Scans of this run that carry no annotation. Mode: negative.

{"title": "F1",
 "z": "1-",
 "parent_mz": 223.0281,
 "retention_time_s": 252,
 "msms": {"59.0123": 1, "61.9868": 1, "74.9893": 4, "93.0000": 4, "149.0087": 3, "206.9958": 2, "223.0279": 100}}

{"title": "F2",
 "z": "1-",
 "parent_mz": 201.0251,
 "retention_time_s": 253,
 "msms": {"59.0124": 100, "157.0346": 5, "159.0141": 6, "201.0248": 12}}

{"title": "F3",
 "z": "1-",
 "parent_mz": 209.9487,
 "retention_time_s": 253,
 "msms": {"61.9869": 100, "209.9486": 34}}

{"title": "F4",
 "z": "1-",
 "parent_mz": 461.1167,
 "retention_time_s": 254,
 "msms": {"89.0414": 84, "264.9855": 4, "281.0158": 28, "282.9964": 6, "339.0025": 14, "355.0354": 7, "371.0660": 100, "445.0856": 10}}

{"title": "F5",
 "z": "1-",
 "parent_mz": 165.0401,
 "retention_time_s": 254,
 "msms": {"74.9891": 5, "91.0206": 4, "92.9999": 6, "149.0085": 100, "165.0398": 16}}

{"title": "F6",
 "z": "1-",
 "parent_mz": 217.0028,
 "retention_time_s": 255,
 "msms": {"59.0124": 100, "132.9804": 4, "174.9915": 41, "217.0026": 17}}

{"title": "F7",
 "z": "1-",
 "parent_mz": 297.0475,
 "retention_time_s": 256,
 "msms": {"56.0270": 16, "149.0086": 80, "264.9844": 43, "281.0167": 26, "297.0476": 100}}

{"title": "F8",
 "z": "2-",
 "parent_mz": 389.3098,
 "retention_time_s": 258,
 "msms": {"55.8849": 7, "59.0124": 100, "69.5222": 8, "80.0627": 9, "84.7913": 14, "88.5583": 9, "97.9438": 10, "115.7733": 9, "223.5087": 10, "299.0266": 20, "299.2054": 11, "320.7885": 11}}

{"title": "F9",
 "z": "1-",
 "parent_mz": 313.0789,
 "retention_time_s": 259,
 "msms": {"74.9893": 12, "91.0206": 100, "92.9998": 16, "223.0272": 4, "297.0474": 3}}

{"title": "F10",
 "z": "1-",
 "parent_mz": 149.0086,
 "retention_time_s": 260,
 "msms": {"65.9967": 3, "74.9893": 7, "94.9416": 4, "149.0085": 100}}

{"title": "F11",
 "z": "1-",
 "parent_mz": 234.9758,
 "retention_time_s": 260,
 "msms": {"59.0124": 100, "66.0252": 4, "121.1042": 3, "207.9520": 8}}

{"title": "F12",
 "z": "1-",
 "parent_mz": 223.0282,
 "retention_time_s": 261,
 "msms": {"59.0123": 2, "61.9869": 1, "74.9895": 4, "92.9999": 4, "149.0083": 3, "206.9957": 2, "223.0280": 100}}

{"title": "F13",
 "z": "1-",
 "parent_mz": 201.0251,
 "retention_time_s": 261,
 "msms": {"59.0124": 100, "157.0345": 6, "159.0142": 7, "201.0249": 12}}

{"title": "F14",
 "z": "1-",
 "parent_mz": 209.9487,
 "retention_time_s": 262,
 "msms": {"61.9869": 100, "209.9485": 35}}

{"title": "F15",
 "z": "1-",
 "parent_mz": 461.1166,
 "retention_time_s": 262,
 "msms": {"89.0414": 83, "281.0159": 27, "282.9957": 5, "339.0027": 14, "355.0355": 5, "371.0659": 100, "445.0843": 13, "461.1127": 4}}

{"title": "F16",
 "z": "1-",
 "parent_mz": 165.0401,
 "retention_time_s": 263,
 "msms": {"74.9892": 5, "91.0206": 4, "93.0000": 7, "149.0085": 100, "165.0400": 14}}

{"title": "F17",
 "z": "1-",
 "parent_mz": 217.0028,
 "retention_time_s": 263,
 "msms": {"59.0124": 100, "174.9917": 39, "217.0029": 16}}

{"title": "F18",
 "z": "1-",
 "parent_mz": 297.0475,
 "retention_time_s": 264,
 "msms": {"120.8974": 18, "149.0087": 74, "264.9850": 34, "281.0172": 30, "297.0480": 100}}

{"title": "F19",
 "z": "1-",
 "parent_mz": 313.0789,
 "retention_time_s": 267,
 "msms": {"74.9893": 12, "91.0207": 100, "93.0000": 20, "223.0282": 4}}

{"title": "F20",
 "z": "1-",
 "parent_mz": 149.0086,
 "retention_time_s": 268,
 "msms": {"74.9892": 4, "80.0220": 4, "93.0000": 9, "149.0085": 100}}

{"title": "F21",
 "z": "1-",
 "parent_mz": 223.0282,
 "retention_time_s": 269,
 "msms": {"59.0123": 1, "61.9868": 1, "74.9893": 3, "92.9998": 4, "149.0086": 3, "206.9967": 3, "223.0280": 100}}

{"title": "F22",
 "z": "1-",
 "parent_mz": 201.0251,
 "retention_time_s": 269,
 "msms": {"59.0124": 100, "157.0350": 5, "159.0139": 7, "201.0250": 12}}

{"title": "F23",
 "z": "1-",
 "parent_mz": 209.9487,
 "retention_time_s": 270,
 "msms": {"61.9869": 100, "209.9486": 38}}

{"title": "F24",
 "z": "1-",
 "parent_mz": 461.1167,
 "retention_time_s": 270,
 "msms": {"89.0414": 79, "264.9839": 3, "281.0159": 28, "282.9959": 9, "339.0035": 16, "355.0352": 7, "371.0659": 100, "445.0838": 9}}

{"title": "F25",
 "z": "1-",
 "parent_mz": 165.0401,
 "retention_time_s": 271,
 "msms": {"74.9893": 6, "91.0207": 4, "93.0000": 6, "149.0085": 100, "165.0401": 17}}

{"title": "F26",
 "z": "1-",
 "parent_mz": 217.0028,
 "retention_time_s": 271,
 "msms": {"59.0124": 100, "174.9917": 41, "217.0027": 18}}

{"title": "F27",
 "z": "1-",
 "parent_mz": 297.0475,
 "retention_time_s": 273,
 "msms": {"55.9772": 16, "119.8338": 17, "122.8738": 18, "129.0664": 19, "149.0082": 63, "264.9843": 36, "287.2614": 20, "297.0463": 100}}

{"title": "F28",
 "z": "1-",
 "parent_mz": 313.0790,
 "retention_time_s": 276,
 "msms": {"74.9894": 10, "91.0207": 100, "92.9999": 12, "223.0288": 6}}

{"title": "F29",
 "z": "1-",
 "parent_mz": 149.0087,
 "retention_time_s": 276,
 "msms": {"52.0393": 3, "55.9518": 3, "65.0134": 7, "65.9972": 4, "66.9248": 3, "74.9894": 7, "80.0523": 4, "91.0288": 5, "92.9998": 6, "149.0085": 100}}

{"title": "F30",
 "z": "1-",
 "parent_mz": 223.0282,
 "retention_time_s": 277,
 "msms": {"59.0123": 2, "61.9868": 1, "74.9894": 4, "92.9999": 4, "149.0087": 3, "206.9966": 2, "223.0280": 100}}

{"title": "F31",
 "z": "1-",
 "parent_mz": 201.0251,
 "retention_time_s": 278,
 "msms": {"59.0124": 100, "157.0346": 5, "159.0137": 6, "201.0249": 13}}

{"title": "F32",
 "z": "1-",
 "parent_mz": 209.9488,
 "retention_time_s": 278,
 "msms": {"61.9869": 100, "209.9488": 33}}

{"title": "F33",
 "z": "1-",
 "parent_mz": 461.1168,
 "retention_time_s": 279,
 "msms": {"89.0414": 79, "264.9846": 4, "281.0158": 28, "282.9959": 6, "339.0043": 14, "355.0360": 4, "357.0158": 5, "371.0663": 100, "445.0848": 8, "461.1166": 4}}

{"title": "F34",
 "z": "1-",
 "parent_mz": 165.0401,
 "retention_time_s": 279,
 "msms": {"74.9893": 5, "91.0207": 4, "92.9999": 6, "149.0085": 100, "165.0400": 14}}

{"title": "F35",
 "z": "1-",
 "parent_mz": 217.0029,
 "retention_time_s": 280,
 "msms": {"59.0124": 100, "132.9809": 3, "174.9916": 40, "217.0024": 15}}

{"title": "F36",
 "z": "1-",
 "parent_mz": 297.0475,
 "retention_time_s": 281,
 "msms": {"84.0794": 17, "115.0324": 20, "149.0085": 74, "160.1095": 23, "264.9860": 53, "297.0475": 100}}

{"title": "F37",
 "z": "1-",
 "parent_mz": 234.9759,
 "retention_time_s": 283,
 "msms": {"59.0124": 100, "148.9377": 4, "207.9515": 6}}

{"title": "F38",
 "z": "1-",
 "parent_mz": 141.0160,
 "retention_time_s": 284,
 "msms": {"59.0124": 100}}

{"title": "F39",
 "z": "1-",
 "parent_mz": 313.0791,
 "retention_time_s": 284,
 "msms": {"74.9892": 13, "91.0207": 100, "92.9999": 13}}

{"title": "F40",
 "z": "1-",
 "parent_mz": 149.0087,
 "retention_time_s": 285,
 "msms": {"65.0132": 4, "74.9893": 6, "92.9999": 9, "105.0698": 3, "149.0085": 100}}

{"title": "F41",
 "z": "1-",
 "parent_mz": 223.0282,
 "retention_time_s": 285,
 "msms": {"59.0124": 2, "74.9892": 5, "92.9999": 4, "149.0086": 4, "206.9964": 2, "223.0279": 100}}

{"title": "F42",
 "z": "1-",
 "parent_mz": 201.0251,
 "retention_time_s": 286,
 "msms": {"59.0124": 100, "157.0348": 6, "159.0139": 4, "201.0252": 10}}

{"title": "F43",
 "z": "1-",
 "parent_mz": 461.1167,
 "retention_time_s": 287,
 "msms": {"89.0414": 84, "264.9847": 3, "281.0161": 24, "282.9956": 7, "339.0028": 17, "355.0345": 7, "371.0661": 100, "445.0851": 10, "461.1183": 3}}

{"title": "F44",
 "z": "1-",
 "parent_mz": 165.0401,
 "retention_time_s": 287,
 "msms": {"74.9893": 6, "91.0208": 4, "93.0000": 6, "149.0085": 100, "165.0400": 14}}

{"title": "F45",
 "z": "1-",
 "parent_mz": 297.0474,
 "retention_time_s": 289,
 "msms": {"63.0244": 9, "65.9993": 12, "90.8658": 13, "96.0589": 11, "124.8871": 13, "149.0085": 50, "257.0606": 13, "264.9836": 44, "282.9962": 13, "297.0471": 100}}

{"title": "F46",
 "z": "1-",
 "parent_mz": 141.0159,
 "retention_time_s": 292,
 "msms": {"59.0124": 100}}

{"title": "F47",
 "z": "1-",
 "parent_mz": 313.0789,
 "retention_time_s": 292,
 "msms": {"74.9894": 11, "91.0207": 100, "92.9998": 12}}

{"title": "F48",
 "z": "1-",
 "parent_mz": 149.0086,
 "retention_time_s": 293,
 "msms": {"65.0131": 5, "74.9782": 3, "74.9895": 6, "91.0289": 4, "93.0000": 6, "131.0605": 6, "149.0085": 100}}

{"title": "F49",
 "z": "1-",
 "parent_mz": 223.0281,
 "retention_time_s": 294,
 "msms": {"59.0123": 1, "74.9892": 3, "93.0000": 3, "149.0083": 4, "206.9969": 2, "223.0280": 100}}

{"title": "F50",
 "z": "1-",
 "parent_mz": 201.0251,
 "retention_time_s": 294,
 "msms": {"59.0124": 100, "99.9244": 4, "158.8922": 6, "159.0135": 4, "159.8929": 4, "201.0248": 11}}

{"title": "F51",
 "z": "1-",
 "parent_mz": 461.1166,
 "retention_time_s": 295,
 "msms": {"89.0414": 86, "223.0289": 3, "264.9852": 4, "281.0170": 25, "282.9958": 6, "339.0041": 14, "355.0338": 8, "357.0130": 4, "371.0659": 100, "375.0211": 3, "441.8271": 4, "445.0833": 13}}

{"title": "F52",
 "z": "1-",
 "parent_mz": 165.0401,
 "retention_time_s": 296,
 "msms": {"74.9893": 6, "91.0208": 5, "92.9999": 7, "149.0085": 100, "165.0399": 16}}

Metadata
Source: Homo sapiens
Instrument: Thermo Scientific Q Exactive Orbitrap
Treatment: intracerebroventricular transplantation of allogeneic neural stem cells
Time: run-in end (before transplantation)
Material: cerebrospinal fluid
Clinical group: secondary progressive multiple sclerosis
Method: lipidomics negative mode
This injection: time group: REND
Project: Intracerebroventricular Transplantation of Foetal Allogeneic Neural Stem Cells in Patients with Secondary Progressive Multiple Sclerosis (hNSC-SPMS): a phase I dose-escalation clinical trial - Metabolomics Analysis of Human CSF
